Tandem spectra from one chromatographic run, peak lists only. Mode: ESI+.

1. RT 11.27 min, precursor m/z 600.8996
226.9773[100];362.9795[42];430.9706[28]
498.9772[21];320.9985[18];566.9576[18]
363.9754[18];434.9501[18];435.9427[18]
566.9870[18];158.9857[17];294.9774[16]
499.4601[15];531.6157[15];530.5913[14]
583.5805[14];208.9713[13];227.9827[13]
431.9823[13];359.3142[13];397.1435[13]
242.9590[13];475.0044[12];598.6776[12]
201.0663[12];400.0761[12];598.4153[12]
532.4268[12]

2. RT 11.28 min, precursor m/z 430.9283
158.9789[100];226.9704[43];227.9709[15]
159.9784[13];231.0516[10];233.0567[10]
120.9231[9];153.1429[9];90.9868[7]
230.0491[7];385.2953[7];185.0009[6]
267.0691[6];428.3303[6];232.0725[6]
226.1146[6];161.9581[6];250.0581[6]
277.0684[6];319.1842[6];288.1664[6]
230.0975[5];175.9932[5];311.3184[5]
160.9036[5];119.9257[4];389.3258[4]
429.3759[4]

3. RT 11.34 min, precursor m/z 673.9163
226.9588[100];200.9578[60];336.9381[35]
671.6081[27];265.9729[27];404.9500[20]
158.9743[16];349.0108[16];363.2221[16]
498.9203[15];430.9342[15];334.9483[14]
591.1866[14];333.9655[13];362.9414[13]
469.3835[13];607.4744[13];129.9899[12]
177.1496[12];227.9642[12];331.1382[12]
227.0097[12];605.5482[12];403.9614[12]
128.9605[11];197.9948[11];626.9951[11]
242.9326[11]

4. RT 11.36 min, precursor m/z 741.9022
265.9655[100];226.9524[78];336.9290[65]
200.9524[34];404.9285[34];671.5605[30]
430.9371[29];402.9627[28];566.9052[27]
498.9229[24];294.9470[21];158.9661[18]
235.1351[18];362.9372[18];444.8275[16]
675.2755[16];129.9936[15];219.1031[15]
431.9433[15];268.9349[15];472.9103[15]
430.9016[14];672.5450[14];739.5740[14]
365.3011[13];676.6260[13];382.3077[13]
433.3011[13]

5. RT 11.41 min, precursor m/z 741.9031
226.9529[100];362.9258[65];265.9615[48]
336.9313[48];401.9417[35];404.9085[28]
378.9198[26];671.5532[23];738.4175[20]
323.9236[19];266.9640[19];527.8922[19]
515.8939[19];267.9795[18];333.9544[18]
227.9566[17];379.9200[17];469.9654[17]
341.2239[17];158.9630[16];566.8546[16]
472.8996[16];499.9133[16];739.5657[16]
570.8656[16];612.5515[16];299.0046[15]
311.9156[15]

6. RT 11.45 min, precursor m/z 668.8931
430.9175[100];226.9507[76];665.5551[53]
666.5462[32];158.9663[30];634.8870[27]
362.9338[27];566.8948[17];281.2452[14]
364.9426[14];295.1131[13];431.9132[12]
600.3592[12];328.2309[12];498.9160[12]
396.0407[12];514.8880[11];422.8908[11]
665.6460[10];587.5255[10];607.4509[10]
641.8283[10];665.0720[10];265.9619[10]
411.1778[10];462.9651[10];634.9393[10]
437.1868[9]

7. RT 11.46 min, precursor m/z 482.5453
254.2859[100];256.2948[63];465.5442[59]
374.2254[44];259.2953[43];153.0915[40]
324.3734[40];233.0831[38];200.9542[37]
158.9581[35];226.9491[34];179.0737[32]
464.5329[32];258.2903[32];265.9586[28]
301.9768[28];237.1081[27];200.9316[26]
442.4123[26];230.2478[25];339.0565[24]
442.0649[23];255.2985[23];352.9719[23]
480.2962[19];302.8594[18];346.1513[17]
441.3162[15]

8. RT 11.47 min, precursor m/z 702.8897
226.9504[100];362.9263[35];158.9625[16]
430.9136[13];294.9383[11];363.9279[6]
227.9524[6];295.9463[4];498.8930[3]
228.9545[2];495.1756[2];634.4344[2]
159.9616[2];175.0291[2];566.8247[2]
90.9775[2];203.0775[2];341.9853[2]
461.0547[2];499.3118[2]

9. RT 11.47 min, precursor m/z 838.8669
430.9120[100];362.9276[84];226.9500[57]
294.9351[20];498.9024[20];566.8938[19]
499.9070[12];567.8818[10];431.9177[10]
432.9201[9];158.9627[8];634.8742[8]
702.8765[7];433.0093[6];363.8701[6]
227.9473[5];572.4678[5];502.9606[5]
363.9227[5];763.0892[5];150.1207[4]
567.0048[4];434.9983[4];364.9375[4]
744.8537[4];770.8683[4];776.7955[4]
835.6744[4]

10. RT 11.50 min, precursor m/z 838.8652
430.9124[100];226.9482[66];362.9249[57]
498.9044[34];634.8790[21];294.9379[20]
363.9236[20];566.8868[14];431.9138[13]
702.8543[10];770.8225[9];227.9499[7]
279.2231[7];567.9214[7];158.9642[6]
249.0979[6];432.9218[6];415.1133[6]
137.1246[5];454.1595[5];500.9051[5]
705.8642[5];813.9678[5];265.9557[5]
243.9321[5];310.9061[5];499.9087[5]
835.6123[5]

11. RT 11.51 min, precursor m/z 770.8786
226.9485[100];430.9108[60];362.9273[57]
294.9356[17];158.9588[13];498.8901[10]
431.9236[10];227.9485[9];566.8886[8]
228.9515[8];363.9286[6];364.9276[6]
227.0371[6];90.9788[5];151.1334[5]
740.0388[5];472.9043[4];160.9698[4]
634.8660[4];561.1211[4];345.1408[4]
641.8508[4];242.9295[4];296.9381[4]
768.6083[4];425.1807[4];434.3979[4]
568.8953[4]

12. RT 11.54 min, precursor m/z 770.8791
226.9500[100];362.9249[74];430.9111[25]
294.9378[22];158.9622[18];634.8754[9]
566.8978[9];498.9134[8];363.9338[6]
208.1909[5];364.9223[5];434.8351[4]
363.0342[4];561.0947[4];705.4587[4]
295.9385[4];150.1254[4];700.6514[4]
431.9064[4];90.9740[3];279.2138[3]
544.9205[3];568.8005[3];665.5437[3]
569.8879[3];434.8724[3];227.9518[3]
409.3360[3]

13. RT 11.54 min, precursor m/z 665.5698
226.9482[100];430.9062[47];294.9279[26]
663.5735[22];251.2516[18];492.9710[18]
265.9531[17];327.1472[17];432.9240[17]
289.1408[16];336.9131[16];200.9581[16]
663.3942[16];158.9606[15];404.9188[15]
362.9254[15];552.3511[15];639.8881[14]
265.2752[14];283.2522[14];379.9147[14]
522.8123[14];327.2264[13];385.3762[13]
508.3831[13];649.4942[13];243.9302[12]
353.1932[12]

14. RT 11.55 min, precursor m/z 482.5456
480.5106[100];464.5094[94];242.2887[77]
254.2791[77];158.9630[74];241.2736[68]
258.2781[64];413.2702[63];286.2984[61]
282.3051[59];287.3062[59];226.2439[57]
255.3026[54];255.2804[48];297.3233[48]
465.5039[48];421.2026[47];200.9553[46]
265.9538[46];283.3125[44];324.3455[42]
161.1244[40];270.1107[40];280.9991[39]
216.9154[37];338.3466[37];452.9907[30]
240.2638[20]

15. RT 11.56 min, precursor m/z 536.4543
444.3827[100];119.0847[73];183.1163[55]
121.1021[54];305.2210[53];185.1275[50]
157.0946[44];159.1153[43];155.0868[42]
135.1180[41];199.1533[41];189.1670[40]
277.1852[39];129.9870[38];171.1203[37]
190.1694[37];223.1519[37];210.1421[36]
211.1441[36];332.2400[34];197.9737[32]
298.9183[32];213.1640[32];226.9522[31]
146.0882[31];166.0785[31];161.1317[30]
123.1189[29]

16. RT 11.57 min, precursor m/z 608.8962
200.9528[100];226.9526[59];336.9289[18]
362.9356[15];434.8987[13];158.9597[12]
266.9578[12];589.5405[12];534.3951[11]
294.9483[10];129.9875[10];243.9403[10]
219.1054[9];283.2867[9];399.9375[9]
107.0851[9];239.9654[9];265.9604[9]
197.9744[9];604.4885[9];295.9875[9]
447.9023[9];340.3055[8];306.8957[8]
375.9386[8];401.2480[8];379.9198[8]
270.9752[8]

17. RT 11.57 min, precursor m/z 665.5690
226.9520[100];158.9632[63];362.9273[40]
430.9160[38];294.9543[37];663.5193[28]
282.2759[27];169.8857[26];498.9117[26]
663.4783[26];200.9431[25];255.9271[24]
284.9976[24];431.9114[24];663.3759[24]
352.8878[23];161.1982[22];662.7446[22]
295.2757[22];323.9166[22];447.9149[22]
303.2319[21];424.8553[20];257.0044[20]
356.0878[19];243.9496[18];324.0240[18]
420.8811[16]

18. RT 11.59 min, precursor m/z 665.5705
226.9483[100];158.9622[50];362.9218[43]
430.9199[38];265.9604[29];490.8812[23]
463.1775[18];277.1803[18];238.2425[15]
294.9292[15];352.8936[14];587.1761[14]
216.9224[14];283.2670[13];290.2398[13]
663.4641[13];413.2694[13];595.3060[13]
663.6384[13];200.9506[13];325.0177[13]
394.1681[13];399.2181[13];498.8848[13]
364.7634[13];281.9488[12];466.4858[12]
284.9074[11]

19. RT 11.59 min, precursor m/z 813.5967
150.1273[100];226.9487[46];404.9174[24]
270.9838[23];401.9364[21];200.9490[20]
430.9425[20];336.9290[20];472.9064[20]
158.9625[15];391.8915[14];566.8969[14]
473.9042[13];540.8888[13];535.2709[12]
811.5283[12];269.9550[11];294.9343[11]
430.9316[11];255.1227[11];151.1314[11]
265.9622[11];582.8918[11];362.9244[11]
570.5514[11];542.8995[10];391.1236[10]
405.9146[10]

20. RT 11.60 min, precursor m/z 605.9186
265.9611[100];226.9518[89];200.9493[47]
158.9631[44];129.9828[27];361.1765[22]
132.9835[20];284.2931[18];243.9749[18]
266.9582[18];267.0591[18];172.1137[17]
325.2100[17];227.9585[16];313.1020[15]
197.9740[15];201.9534[15];240.2557[15]
306.9555[15];466.8555[15];301.2015[14]
375.9431[14];603.5113[14];335.0434[13]
204.9682[13];249.1531[13];360.2466[13]
365.9160[13]

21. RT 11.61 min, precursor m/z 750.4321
709.3846[100];711.3908[77];710.3879[51]
712.3843[23];226.9506[16];200.9464[10]
391.2614[10];362.9231[9];216.9429[9]
268.8705[9];341.1657[9];682.6346[9]
430.9114[8];480.9707[8];384.1957[8]
708.8812[8];240.1786[7];711.5119[7]
150.1283[7];395.9086[7];714.5836[7]
716.8198[7];719.8709[7];411.1803[7]
531.9007[7];714.2432[7];407.2751[6]
667.3504[6]

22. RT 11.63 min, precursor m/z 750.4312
709.3829[100];711.3863[42];710.3821[34]
712.3748[18];226.9537[12];713.3884[6]
270.9745[6];401.9388[5];466.2710[5]
477.9160[4];242.9316[4];684.6328[4]
665.8809[4];429.3764[4];449.8892[4]
216.9077[4];365.2197[4];615.5247[4]
684.5495[4];711.9579[4];430.9036[4]
158.9625[4];747.6660[3];359.2501[3]
658.8994[3];746.8390[3];362.9396[3]
265.9545[3]

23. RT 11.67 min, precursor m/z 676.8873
226.9507[100];336.9249[62];265.9598[33]
404.9185[30];200.9490[29];469.9288[29]
540.8803[25];472.9429[24];401.9368[23]
270.9763[21];362.9248[19];150.1235[19]
515.8848[19];608.8757[18];571.2981[17]
242.9229[17];656.6412[17];674.5161[17]
447.9200[16];646.8375[16];158.9596[16]
338.9234[16];363.9733[16];401.1256[15]
406.9699[15];673.6140[15];583.8685[14]
266.9799[14]

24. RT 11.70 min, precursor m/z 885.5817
547.2217[100];607.2538[92];226.9526[53]
548.2614[31];217.1042[26];227.9546[26]
607.1889[25];545.0860[25];857.5590[24]
548.2295[24];477.9291[22];608.2601[20]
265.9578[20];362.9167[20];579.2651[20]
253.1842[20];430.9161[20];261.1694[19]
151.1298[19];336.9295[19];446.8845[19]
609.2775[19];858.7308[19];472.8851[18]
684.7944[18];702.8378[18];404.9009[17]
566.8830[17]

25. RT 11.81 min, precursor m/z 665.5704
226.9617[100];665.5767[79];362.9486[49]
430.9368[37];227.9622[18];618.4787[17]
258.9171[17];483.4347[15];185.9575[14]
90.9938[14];158.9710[14];242.9398[14]
283.2719[13];294.9601[13];498.9388[13]
420.8919[13];363.9468[13];436.4261[13]
265.9716[12];663.0735[12];662.4843[12]
129.9917[11];551.3542[11];661.8083[11]
652.8226[11];200.9594[10];662.7917[10]
609.4639[10]

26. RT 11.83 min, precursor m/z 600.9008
226.9879[100];294.9846[46];362.9858[37]
158.9910[33];498.9783[32];430.9865[25]
487.0540[11];273.2382[11];228.9951[10]
364.0150[10];566.9502[10];444.6765[10]
200.9821[10];349.3221[10];397.1160[10]
296.9836[10];499.9870[10];377.3733[10]
203.2202[9];362.3044[9];190.0733[9]
467.3803[8];265.9896[8];432.9926[8]
531.5158[8];570.9736[8];323.2803[8]
463.2258[8]

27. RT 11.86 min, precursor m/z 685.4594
227.0094[100];201.0042[73];483.6578[57]
431.0365[51];228.0110[48];538.0615[48]
269.2507[47];395.9959[46];90.9995[45]
244.9909[43];460.5560[43];337.0074[42]
619.6772[42];162.9866[39];683.8114[37]
500.0435[35];266.0205[33];288.1996[33]
295.0077[33];343.2984[33];682.7292[33]
130.0188[32];646.8034[32];159.0034[31]
665.8900[31];80.9458[30];319.3076[30]
541.0159[30]

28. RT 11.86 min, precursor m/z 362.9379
159.0129[100];227.0222[39];230.1358[29]
91.0055[26];192.0587[17];241.1242[16]
276.2568[12];232.1346[12];160.0221[12]
290.1507[10];303.2405[9]

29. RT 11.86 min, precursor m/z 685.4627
227.0268[100];216.9897[35];266.0427[34]
150.1794[29];103.0495[26];229.0274[26]
159.0135[25];218.9970[25];433.0663[24]
347.1220[24];363.0353[23];470.1219[23]
405.0519[22];681.7637[22];311.0161[22]
492.0728[21];402.0649[20];683.8286[20]
367.0137[19];668.1015[19];221.1585[18]
683.6693[18];625.8412[17];599.0208[17]
275.0835[17];420.3203[17];364.0455[16]
431.0484[16]

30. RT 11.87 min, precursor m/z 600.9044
227.0227[100];431.0530[41];159.0148[30]
295.0305[26];363.0375[16];499.0581[14]
499.0733[13];227.0759[12];337.0397[12]
599.0938[12];567.0739[11];451.3575[11]
228.0333[10];201.0185[10];301.2990[9]
465.3765[9];435.0362[8];421.0347[8]
364.4064[8];438.9225[8];463.3018[8]
268.3279[8];394.9985[8];363.0764[7]
367.2924[7];267.0415[7];367.0368[7]
543.5950[7]

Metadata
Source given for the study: Scleractinia
Instrument: maXis
Preparation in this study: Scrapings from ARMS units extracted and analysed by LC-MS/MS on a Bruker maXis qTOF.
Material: ARMS unit scrapings
Method: maXis qTOF LC-MS
Setting: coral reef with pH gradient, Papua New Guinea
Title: Papua New Guinea pH gradient ARMS
Tags: marine, coral, ARMS
Accession: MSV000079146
